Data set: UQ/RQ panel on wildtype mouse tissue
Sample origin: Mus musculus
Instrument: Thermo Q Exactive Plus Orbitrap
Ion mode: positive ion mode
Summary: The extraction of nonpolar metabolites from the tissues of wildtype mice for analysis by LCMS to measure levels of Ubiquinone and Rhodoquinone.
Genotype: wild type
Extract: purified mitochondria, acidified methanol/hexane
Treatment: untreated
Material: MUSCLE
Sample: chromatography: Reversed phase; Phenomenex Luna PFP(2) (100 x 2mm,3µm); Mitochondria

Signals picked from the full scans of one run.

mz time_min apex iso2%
852.751 5.50 2.5e4 -
954.773 5.50 1.7e4 -
767.531 5.50 1.6e4 -
904.775 5.51 5.5e4 65
880.768 5.51 2.9e4 -
764.715 5.51 2.6e4 -
858.677 5.51 2.3e4 -
766.713 5.51 1.8e4 -
787.625 5.51 1.7e4 -
797.710 5.51 1.6e4 -
741.665 5.51 1.5e4 -
880.758 5.52 3.4e4 -
788.613 5.52 2.4e4 -
661.490 5.52 2.2e4 -
643.363 5.52 2.0e4 -
794.746 5.52 1.6e4 -
677.471 5.52 1.5e4 -
626.393 5.52 1.4e4 -
717.555 5.52 1.3e4 -
928.766 5.53 2.7e4 -
792.752 5.53 2.3e4 -
720.727 5.53 1.8e4 -
799.715 5.53 1.8e4 -
854.584 5.53 1.3e4 -
960.814 5.53 1.3e4 -
679.677 5.54 3.3e4 -
907.769 5.54 2.5e4 -
952.726 5.55 5.3e4 -
913.744 5.55 4.9e4 -
717.545 5.55 1.7e4 -
683.633 5.56 2.9e4 -
645.498 5.56 2.2e4 -
661.499 5.56 2.1e4 -
647.437 5.56 1.3e4 -
755.667 5.56 1.2e4 -
685.641 5.56 1.2e4 -
881.748 5.57 3.5e4 -
790.700 5.58 4.5e4 -
850.773 5.58 2.3e4 -
770.612 5.58 2.0e4 -
931.643 5.59 2.9e4 -
837.609 5.59 2.9e4 -
753.675 5.59 1.6e4 -
690.521 5.59 1.6e4 -
714.555 5.59 1.4e4 -
837.622 5.60 5.4e4 -
865.649 5.60 4.9e4 -
939.761 5.60 3.8e4 -
957.657 5.60 3.1e4 73
769.593 5.60 2.7e4 -
851.750 5.60 2.4e4 -
902.697 5.60 2.2e4 -
711.582 5.60 2.2e4 -
605.527 5.60 2.2e4 -
839.639 5.60 2.1e4 -
677.479 5.60 2.0e4 -
744.575 5.60 1.9e4 -
858.654 5.60 1.8e4 -
786.599 5.60 1.6e4 -
757.462 5.60 1.6e4 -
834.755 5.60 1.5e4 -
749.549 5.60 1.4e4 -
651.649 5.60 1.4e4 -
804.751 5.60 1.4e4 -
789.601 5.60 1.4e4 -
955.773 5.60 1.3e4 -
757.663 5.60 1.3e4 -
691.676 5.60 1.2e4 -
613.616 5.61 5.3e4 -
975.741 5.61 5.1e4 -
913.731 5.61 4.9e4 -
628.604 5.61 4.4e4 -
793.603 5.61 3.3e4 -
976.732 5.61 2.9e4 -
817.467 5.61 2.9e4 -
991.718 5.61 2.9e4 -
764.691 5.61 2.6e4 -
732.545 5.61 2.6e4 -
996.803 5.61 2.3e4 -
750.731 5.61 2.1e4 -
905.628 5.61 2.1e4 -
687.413 5.61 2.0e4 -
748.721 5.61 2.0e4 -
785.595 5.61 1.9e4 -
707.479 5.61 1.7e4 -
734.709 5.61 1.5e4 -
825.730 5.61 1.5e4 -
904.791 5.61 1.4e4 -
817.722 5.62 4.0e4 -
887.715 5.62 3.8e4 -
690.682 5.62 2.2e4 -
886.705 5.62 2.1e4 -
854.738 5.62 1.9e4 -
818.739 5.62 1.9e4 -
695.641 5.62 1.4e4 -
734.563 5.63 1.5e4 -
815.653 5.63 1.3e4 -
736.685 5.64 1.3e4 -
945.763 5.65 4.3e4 -
881.759 5.65 3.1e4 -
760.577 5.65 2.2e4 -
834.731 5.65 2.2e4 -
763.552 5.65 1.8e4 -
903.754 5.65 1.4e4 -
741.678 5.65 1.4e4 -
781.707 5.65 1.2e4 -
906.767 5.66 3.9e4 -
940.774 5.66 3.1e4 -
666.463 5.66 2.9e4 -
840.759 5.66 2.7e4 -
932.802 5.66 2.7e4 -
907.786 5.66 2.4e4 -
826.733 5.66 1.7e4 -
717.555 5.66 1.6e4 -
849.791 5.66 1.3e4 -
935.699 5.67 4.4e4 -
937.721 5.67 4.3e4 -
939.743 5.67 3.8e4 -
679.480 5.67 3.1e4 -
762.560 5.67 2.7e4 -
808.731 5.67 2.4e4 -
751.522 5.67 2.0e4 -
974.829 5.67 1.9e4 -
796.541 5.67 1.9e4 -
929.774 5.67 1.7e4 -
705.514 5.67 1.5e4 -
858.765 5.67 1.4e4 -
733.546 5.67 1.4e4 -
794.750 5.67 1.3e4 -
610.614 5.68 5.1e4 -
942.823 5.68 3.5e4 -
601.515 5.68 3.4e4 -
664.655 5.68 2.6e4 -
738.546 5.68 2.1e4 -
820.770 5.68 2.0e4 -
646.641 5.68 1.7e4 -
718.700 5.68 1.4e4 -
780.712 5.68 1.3e4 -
913.723 5.69 5.1e4 -
755.698 5.69 2.1e4 -
930.795 5.69 1.8e4 -
996.824 5.69 1.4e4 -
823.748 5.69 1.3e4 -
908.784 5.70 2.3e4 -
652.663 5.70 1.9e4 -
792.753 5.71 2.1e4 -
776.745 5.71 2.0e4 -
607.392 5.71 1.8e4 -
972.825 5.72 2.4e4 -
994.751 5.72 1.5e4 -
695.444 5.73 2.3e4 -
750.739 5.73 2.0e4 -
755.684 5.73 1.9e4 -
980.729 5.73 1.9e4 -
787.624 5.73 1.7e4 -
719.547 5.73 1.5e4 -
786.603 5.73 1.4e4 -
743.692 5.73 1.3e4 -
792.597 5.74 4.8e4 -
720.727 5.74 4.4e4 -
623.387 5.74 3.4e4 -
661.506 5.74 1.9e4 -
764.559 5.74 1.6e4 -
904.817 5.74 1.4e4 -
778.733 5.74 1.3e4 -
856.742 5.75 4.9e4 -
675.667 5.75 3.9e4 18
857.760 5.75 3.8e4 -
882.756 5.75 3.4e4 -
985.675 5.75 2.7e4 -
796.524 5.75 2.6e4 -
699.408 5.75 1.6e4 -
738.536 5.75 1.5e4 -
887.708 5.76 4.2e4 -
886.709 5.76 3.0e4 -
732.544 5.76 2.0e4 -
673.648 5.76 1.8e4 -
605.404 5.76 1.7e4 -
933.671 5.76 1.7e4 -
806.769 5.76 1.6e4 -
790.754 5.76 1.4e4 -
721.499 5.76 1.4e4 -
749.549 5.76 1.4e4 -
619.437 5.76 1.3e4 -
637.391 5.76 1.2e4 -
912.712 5.78 4.3e4 -
883.784 5.78 3.0e4 -
732.557 5.78 2.6e4 -
838.766 5.78 2.6e4 -
861.696 5.78 2.2e4 -
750.721 5.78 1.8e4 -
906.835 5.78 1.7e4 -
762.731 5.79 2.1e4 66
848.814 5.79 1.9e4 -
626.395 5.79 1.7e4 -
972.790 5.80 3.1e4 -
830.738 5.80 2.5e4 -
839.772 5.80 2.4e4 -
877.664 5.80 2.4e4 -
975.796 5.80 2.1e4 -
687.412 5.80 1.7e4 -
643.516 5.80 1.5e4 -
958.677 5.80 1.4e4 -
610.629 5.81 4.7e4 -
937.730 5.81 3.6e4 -
744.583 5.81 2.2e4 -
848.796 5.81 1.7e4 -
659.510 5.81 1.6e4 -
727.595 5.81 1.3e4 -
815.652 5.81 1.2e4 -
832.638 5.81 1.2e4 -
834.779 5.82 1.5e4 -
922.286 5.82 1.5e4 96
959.673 5.82 1.3e4 -
973.789 5.83 2.7e4 -
974.815 5.83 2.6e4 -
976.811 5.83 2.0e4 -
770.612 5.83 1.4e4 -
904.807 5.84 2.0e4 -
885.705 5.85 5.0e4 -
983.675 5.85 4.3e4 53
713.444 5.85 2.5e4 -
738.552 5.85 1.9e4 -
665.584 5.85 1.7e4 -
993.710 5.85 1.4e4 -
986.697 5.85 1.4e4 -
806.756 5.85 1.4e4 -
675.660 5.85 1.3e4 -
672.527 5.86 4.2e4 -
929.744 5.86 3.6e4 -
658.511 5.86 3.1e4 -
906.815 5.86 2.6e4 -
748.550 5.86 2.3e4 -
645.504 5.86 2.1e4 -
776.575 5.86 1.8e4 -
622.633 5.86 1.3e4 -
880.782 5.87 2.4e4 -
934.820 5.87 1.5e4 -
908.797 5.88 2.9e4 -
977.750 5.88 1.5e4 -
955.746 5.89 3.1e4 -
643.613 5.89 1.3e4 -
621.632 5.90 2.4e4 -
940.766 5.90 1.9e4 -
731.502 5.90 1.6e4 -
834.785 5.90 1.5e4 -
685.202 5.90 1.4e4 -
848.776 5.91 2.3e4 -
661.495 5.91 1.7e4 -
916.814 5.92 3.9e4 -
914.750 5.92 2.5e4 -
883.737 5.92 2.3e4 -
707.705 5.92 2.1e4 -
648.425 5.92 1.7e4 -
622.416 5.92 1.2e4 -
904.723 5.93 4.4e4 -
703.407 5.93 3.7e4 -
817.453 5.93 3.6e4 -
912.715 5.93 3.6e4 -
853.742 5.93 3.6e4 -
635.463 5.93 3.3e4 -
937.718 5.93 2.9e4 -
678.677 5.93 1.8e4 -
832.639 5.93 1.3e4 -
701.534 5.93 1.2e4 -
907.646 5.94 4.9e4 -
649.430 5.94 2.8e4 -
677.472 5.94 2.1e4 -
772.619 5.94 2.0e4 -
835.566 5.94 1.9e4 -
791.553 5.94 1.7e4 -
699.399 5.94 1.6e4 -
705.509 5.94 1.5e4 -
816.643 5.94 1.4e4 -
821.750 5.94 1.4e4 -
858.670 5.94 1.4e4 -
660.665 5.94 1.3e4 -
785.585 5.94 1.3e4 -
793.588 5.95 2.3e4 -
959.681 5.96 5.4e4 55
813.631 5.96 4.6e4 -
750.526 5.96 2.7e4 -
843.698 5.96 1.8e4 -
767.533 5.96 1.7e4 -
687.411 5.96 1.6e4 -
764.556 5.96 1.4e4 -
662.499 5.96 1.3e4 -
684.552 5.96 1.3e4 -
797.662 5.97 5.0e4 -
879.756 5.97 3.8e4 -
688.525 5.97 3.7e4 -
616.466 5.97 3.6e4 -
716.553 5.97 2.9e4 -
730.564 5.97 2.5e4 -
908.646 5.97 2.1e4 -
936.687 5.97 2.1e4 -
745.587 5.97 1.5e4 -
666.672 5.97 1.3e4 -
952.839 5.98 1.9e4 -
731.488 5.98 1.8e4 -
838.757 5.98 1.4e4 -
670.421 5.98 1.3e4 -
746.561 5.99 1.8e4 -
724.518 5.99 1.3e4 -
862.773 5.99 1.3e4 -
832.632 5.99 1.2e4 -
621.444 6.00 4.3e4 -
642.512 6.00 3.2e4 -
631.547 6.00 2.8e4 -
605.414 6.00 2.3e4 -
766.693 6.00 2.1e4 -
656.530 6.00 1.8e4 -
699.408 6.00 1.6e4 -
612.506 6.00 1.5e4 -
685.202 6.00 1.5e4 -
854.585 6.00 1.3e4 -
879.607 6.00 1.3e4 -
610.613 6.01 5.1e4 -
935.673 6.01 4.2e4 -
792.581 6.01 3.6e4 -
669.422 6.01 3.2e4 -
909.674 6.01 3.0e4 -
941.708 6.01 3.0e4 -
788.611 6.01 2.7e4 -
787.615 6.01 2.7e4 -
713.442 6.01 2.6e4 -
915.717 6.01 2.2e4 -
863.620 6.01 1.6e4 -
835.579 6.01 1.5e4 -
947.753 6.01 1.5e4 -
931.690 6.01 1.4e4 -
703.528 6.01 1.3e4 -
704.519 6.02 2.1e4 -
707.484 6.02 1.3e4 -
600.471 6.03 3.7e4 -
937.705 6.03 2.2e4 -
629.501 6.03 2.2e4 -
617.470 6.03 1.7e4 -
837.587 6.03 1.3e4 -
743.438 6.03 1.3e4 -
793.597 6.04 2.5e4 -
760.455 6.04 1.9e4 -
721.495 6.04 1.6e4 -
956.738 6.04 1.6e4 -
836.743 6.04 1.3e4 -
837.758 6.04 1.3e4 -
940.748 6.05 2.1e4 -
611.616 6.05 2.1e4 -
882.767 6.05 1.8e4 -
806.764 6.05 1.6e4 -
711.418 6.05 1.3e4 -
908.802 6.06 3.0e4 -
787.629 6.06 2.2e4 -
677.476 6.06 1.6e4 -
894.706 6.07 2.7e4 -
987.689 6.07 1.8e4 -
808.648 6.07 1.7e4 -
914.734 6.08 2.2e4 -
771.636 6.09 4.4e4 -
946.721 6.09 2.1e4 -
935.689 6.09 2.1e4 -
720.731 6.09 1.9e4 -
794.627 6.09 1.9e4 -
796.663 6.09 1.5e4 -
615.482 6.09 1.5e4 -
687.547 6.09 1.4e4 -
892.813 6.10 4.6e4 -
642.505 6.10 2.8e4 -
918.849 6.10 2.6e4 -
976.839 6.10 2.0e4 -
685.217 6.10 1.7e4 -
834.797 6.10 1.5e4 -
985.691 6.11 3.2e4 -
910.783 6.11 2.0e4 -
715.578 6.11 1.2e4 -
703.405 6.12 2.2e4 -
693.468 6.12 1.6e4 -
682.610 6.12 1.3e4 -
974.819 6.13 2.3e4 -
976.814 6.13 1.4e4 -
725.679 6.13 1.4e4 -
853.667 6.14 3.4e4 -
796.543 6.14 2.1e4 -
939.750 6.14 1.6e4 -
879.686 6.15 5.4e4 -
889.719 6.15 5.0e4 -
905.699 6.15 4.9e4 -
893.700 6.15 4.2e4 -
920.710 6.15 3.0e4 -
886.801 6.15 2.8e4 -
606.620 6.15 1.4e4 -
714.587 6.16 2.3e4 -
649.439 6.16 1.8e4 -
684.566 6.16 1.5e4 -
894.828 6.16 1.3e4 -
832.750 6.17 5.3e4 -
837.696 6.17 3.7e4 -
731.495 6.17 2.6e4 -
732.547 6.17 2.0e4 -
812.691 6.17 1.3e4 -
